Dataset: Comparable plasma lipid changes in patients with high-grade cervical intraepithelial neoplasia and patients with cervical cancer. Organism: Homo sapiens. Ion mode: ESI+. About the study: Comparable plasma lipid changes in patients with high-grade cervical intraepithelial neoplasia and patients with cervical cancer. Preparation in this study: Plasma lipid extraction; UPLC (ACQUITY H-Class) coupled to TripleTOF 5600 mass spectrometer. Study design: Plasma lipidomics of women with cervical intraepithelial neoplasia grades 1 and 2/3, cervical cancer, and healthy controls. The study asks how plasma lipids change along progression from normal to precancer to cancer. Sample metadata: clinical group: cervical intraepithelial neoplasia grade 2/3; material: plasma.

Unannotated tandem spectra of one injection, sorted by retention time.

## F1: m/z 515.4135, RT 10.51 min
143.015,16;
143.018,9;
161.025,9;
329.199,7;
329.210,28;
329.215,28;
329.233,9;
347.223,5;
457.319,5;
515.411,79;
515.418,100

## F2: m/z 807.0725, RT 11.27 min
749.578,19;
786.595,12;
807.062,69;
807.079,100

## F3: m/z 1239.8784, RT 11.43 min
1202.383,16;
1218.339,16;
1239.866,83;
1239.876,100

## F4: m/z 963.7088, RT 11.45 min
178.112,5;
178.125,5;
786.666,5;
790.583,5;
806.685,5;
808.581,5;
848.606,5;
848.655,5;
853.742,5;
864.260,5;
912.567,5;
941.548,5;
942.034,5;
946.475,5;
952.666,5;
960.725,5;
961.820,5;
963.696,74;
963.710,84;
963.723,100

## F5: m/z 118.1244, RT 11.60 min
58.067,5;
58.072,8;
59.074,5;
72.083,5;
72.089,5;
76.076,5;
86.096,19;
86.101,13;
86.104,13;
100.109,5;
101.121,8;
118.121,100;
118.126,65

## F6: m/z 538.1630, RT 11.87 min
281.061,8;
505.100,24;
505.107,28;
505.142,8;
521.092,8;
521.134,24;
521.144,16;
538.159,100;
538.166,68

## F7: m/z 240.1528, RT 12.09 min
57.031,20;
127.084,61;
127.087,80;
155.122,39;
180.978,61;
198.085,61;
240.151,100;
240.156,100

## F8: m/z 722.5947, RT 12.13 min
60.070,5;
722.590,100

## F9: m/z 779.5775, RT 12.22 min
638.557,8;
638.571,12;
721.582,8;
777.164,8;
779.568,100;
779.576,92;
779.584,76

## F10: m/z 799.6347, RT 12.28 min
59.063,5;
799.634,100;
799.642,67

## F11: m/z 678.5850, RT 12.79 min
59.061,10;
59.065,6;
678.578,100;
678.593,47

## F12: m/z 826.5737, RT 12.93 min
766.491,14;
766.503,23;
826.565,100;
826.578,76

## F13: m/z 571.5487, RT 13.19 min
562.917,28;
571.545,100;
571.552,72

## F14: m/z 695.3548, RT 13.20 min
59.064,5;
610.547,5;
611.238,5;
612.752,5;
618.575,5;
633.493,5;
637.354,5;
695.345,83;
695.356,100;
695.363,78

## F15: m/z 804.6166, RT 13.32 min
605.544,6;
746.548,6;
804.607,100;
804.619,70;
804.627,70

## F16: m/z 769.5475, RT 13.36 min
128.954,4;
769.538,68;
769.550,100

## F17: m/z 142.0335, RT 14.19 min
57.046,4;
72.051,4;
82.998,22;
83.001,13;
84.083,4;
100.032,4;
100.059,4;
100.077,4;
100.086,4;
100.115,4;
100.899,4;
124.019,9;
124.022,13;
124.026,26;
142.030,39;
142.035,100

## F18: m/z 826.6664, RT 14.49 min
766.611,11;
826.657,55;
826.665,100

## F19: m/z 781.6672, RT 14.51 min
764.497,15;
781.656,80;
781.668,100;
781.676,95

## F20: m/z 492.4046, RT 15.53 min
102.129,88;
492.402,88;
492.408,100

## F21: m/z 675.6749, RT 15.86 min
369.342,45;
369.351,100;
369.359,78;
369.370,17;
370.356,11;
675.673,62;
675.680,68

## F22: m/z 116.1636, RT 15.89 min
72.084,4;
74.098,100

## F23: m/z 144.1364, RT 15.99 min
59.065,9;
59.070,9;
60.048,29;
60.055,9;
74.095,9;
74.100,9;
85.100,9;
102.089,9;
102.095,29;
102.127,9;
144.137,100

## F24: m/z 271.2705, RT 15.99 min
59.063,50;
153.088,100

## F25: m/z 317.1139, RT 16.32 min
59.062,5;
256.958,11;
300.296,17;
300.311,17;
317.111,100

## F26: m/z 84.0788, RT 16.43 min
84.041,4;
84.080,74;
84.084,100;
84.086,52

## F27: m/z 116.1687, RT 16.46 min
72.084,5;
74.099,100

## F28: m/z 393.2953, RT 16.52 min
59.063,22;
149.019,45;
150.030,22;
151.025,22;
169.039,34;
263.153,22;
393.293,100;
393.299,89

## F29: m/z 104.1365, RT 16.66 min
58.071,9;
60.042,9;
61.046,9;
61.050,9;
61.086,27;
61.093,9;
62.055,9;
62.072,9;
62.080,9;
62.087,9;
72.084,9;
74.097,9;
75.101,9;
86.097,9;
104.137,100

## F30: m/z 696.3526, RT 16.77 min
652.255,11;
696.345,100;
696.356,72

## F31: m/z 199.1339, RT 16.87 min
98.975,26;
111.114,22;
138.002,17;
157.972,17;
157.975,22;
158.007,52;
158.011,70;
158.014,100;
199.132,91

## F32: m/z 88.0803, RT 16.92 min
88.076,1;
88.110,15;
88.112,49;
88.113,100;
88.114,79;
88.116,34

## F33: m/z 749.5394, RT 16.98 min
749.269,10;
749.385,10;
749.439,15;
749.485,15;
749.497,20;
749.512,45;
749.520,55;
749.528,50;
749.536,100;
749.547,40;
749.563,20;
749.570,15;
749.590,10;
749.598,15;
749.632,15;
750.004,10

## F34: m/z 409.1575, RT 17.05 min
244.955,6;
268.997,6;
351.162,6;
392.288,10;
409.152,52;
409.158,100

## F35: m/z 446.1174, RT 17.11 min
59.062,76;
59.066,49;
59.071,49;
165.044,24;
168.005,24;
168.143,24;
193.139,24;
202.957,24;
301.137,49;
342.020,49;
430.080,49;
446.117,100

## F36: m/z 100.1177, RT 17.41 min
55.057,7;
55.066,4;
58.066,4;
71.076,4;
83.082,7;
83.085,7;
83.089,9;
100.114,100

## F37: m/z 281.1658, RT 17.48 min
149.021,39;
149.024,50;
150.023,28;
150.026,28;
150.031,28;
151.025,45;
151.030,45;
206.088,33;
207.083,28;
207.089,28;
207.093,39;
281.168,100

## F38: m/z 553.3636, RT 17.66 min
413.261,16;
553.362,100

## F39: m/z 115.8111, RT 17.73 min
72.082,5;
74.099,100

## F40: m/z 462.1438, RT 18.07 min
341.014,18;
341.028,18;
429.075,24;
429.084,24;
429.090,47;
429.101,24;
443.744,11;
445.102,29;
445.108,53;
445.120,94;
445.126,76;
445.141,29;
462.140,100;
462.149,76

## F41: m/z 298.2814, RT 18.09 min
128.957,9;
136.120,9;
171.135,9;
248.239,13;
266.254,17;
266.259,22;
270.155,4;
280.103,4;
280.146,4;
280.200,4;
281.123,4;
281.178,4;
281.194,4;
281.213,4;
281.244,4;
298.282,100

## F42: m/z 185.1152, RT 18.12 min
60.067,5;
84.080,10;
84.086,16;
126.095,10;
144.927,10;
157.140,10;
169.080,10;
185.112,100;
185.118,53

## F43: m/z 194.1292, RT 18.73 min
58.065,24;
58.077,24;
59.051,24;
84.086,24;
98.003,24;
104.073,24;
107.056,24;
108.903,24;
118.102,24;
134.937,24;
135.039,49;
135.046,100;
135.050,49;
135.072,24;
137.076,24;
152.047,24

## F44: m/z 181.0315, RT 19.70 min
98.972,72;
98.975,67;
98.984,28;
139.998,100;
140.003,83;
181.029,33;
181.035,33
